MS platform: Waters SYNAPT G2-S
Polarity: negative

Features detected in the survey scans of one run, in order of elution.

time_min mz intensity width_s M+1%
0.95 130.966 1.3e3 4 -
0.97 218.983 1.4e3 3 -
0.97 188.949 9.2e2 6 -
0.97 144.960 9.0e2 4 -
0.97 190.966 7.9e2 5 -
0.97 194.906 6.5e2 6 -
0.97 166.911 5.7e2 5 -
0.97 150.916 4.5e2 6 -
0.99 178.921 8.1e2 8 -
0.99 184.877 7.1e2 6 -
1.00 133.015 1.6e3 11 -
1.00 260.057 1.3e3 8 15
1.00 377.085 1.2e3 7 -
1.00 178.881 9.7e2 7 -
1.02 224.927 5.8e2 6 -
1.02 180.879 5.7e2 6 -
1.02 154.997 4.4e2 4 -
1.04 347.040 1.2e3 6 16
1.04 116.929 4.9e2 8 -
1.05 306.064 5.9e2 5 -
1.05 362.050 5.8e2 4 -
1.07 247.045 3.3e3 4 -
1.07 115.004 1.0e3 4 -
1.07 431.139 8.3e2 8 -
1.07 376.135 8.0e2 3 -
1.07 162.894 5.6e2 10 -
1.07 341.108 5.1e2 12 -
1.09 286.055 3.8e3 7 -
1.09 116.072 2.8e3 7 -
1.09 232.975 2.7e3 5 -
1.09 147.030 1.9e3 4 -
1.09 129.019 1.8e3 5 -
1.09 309.046 1.7e3 6 -
1.09 277.073 1.5e3 5 -
1.09 482.100 1.4e3 5 -
1.09 231.967 1.3e3 5 -
1.09 372.105 1.3e3 5 -
1.09 170.046 1.0e3 6 -
1.09 300.036 9.6e2 4 -
1.09 554.122 8.3e2 7 -
1.09 230.067 7.9e2 3 -
1.09 216.052 7.0e2 3 -
1.09 278.982 5.9e2 5 -
1.09 196.024 5.4e2 7 -
1.09 370.038 4.7e2 17 -
1.09 291.993 4.6e2 7 -
1.09 359.073 4.2e2 10 -
1.11 263.040 4.2e3 6 8
1.11 351.056 2.5e3 5 -
1.11 294.977 1.9e3 5 -
1.11 288.120 1.8e3 4 -
1.11 177.041 9.5e2 5 -
1.11 397.035 5.3e2 5 -
1.11 220.064 4.8e2 5 -
1.11 173.093 4.6e2 12 -
1.11 289.019 4.2e2 7 -
1.13 665.061 3.4e3 9 36
1.13 687.044 3.2e3 9 22
1.13 441.088 3.1e3 6 20
1.13 649.096 2.8e3 7 28
1.13 671.077 2.5e3 10 30
1.13 693.063 1.7e3 7 38
1.13 272.088 1.7e3 12 -
1.13 188.057 1.7e3 6 -
1.13 316.958 9.3e2 4 -
1.13 484.110 9.0e2 5 -
1.13 206.962 5.7e2 5 -
1.15 369.097 4.3e3 6 15
1.15 306.076 1.5e3 10 -
1.15 354.081 1.5e3 6 -
1.15 304.061 8.8e2 18 -
1.15 398.045 8.5e2 7 -
1.15 417.076 7.7e2 6 -
1.15 827.110 5.3e2 12 64
1.15 283.265 4.8e2 12 -
1.15 304.102 4.6e2 20 -
1.17 134.048 1.0e3 5 -
1.17 391.080 5.4e2 5 -
1.17 387.012 5.3e2 7 -
1.17 354.061 4.8e2 13 -
1.17 101.025 4.2e2 35 -
1.19 305.068 3.5e3 12 31
1.19 795.176 3.5e3 8 30
1.19 817.158 2.0e3 11 34
1.19 341.079 1.5e3 12 39
1.19 355.075 1.3e3 8 -
1.19 386.094 1.0e3 7 36
1.19 323.004 5.5e2 4 -
1.19 709.026 5.1e2 11 -
1.19 324.016 4.0e2 7 -
1.20 279.038 4.6e3 6 11
1.20 333.094 4.3e3 7 19
1.20 152.035 3.6e3 5 -
1.20 153.031 3.2e3 11 -
1.20 311.049 2.4e3 5 -
1.20 333.032 2.1e3 5 -
1.20 111.020 2.1e3 6 -
1.20 347.109 1.8e3 5 -
1.20 446.116 1.7e3 5 -
1.20 140.036 1.7e3 5 -
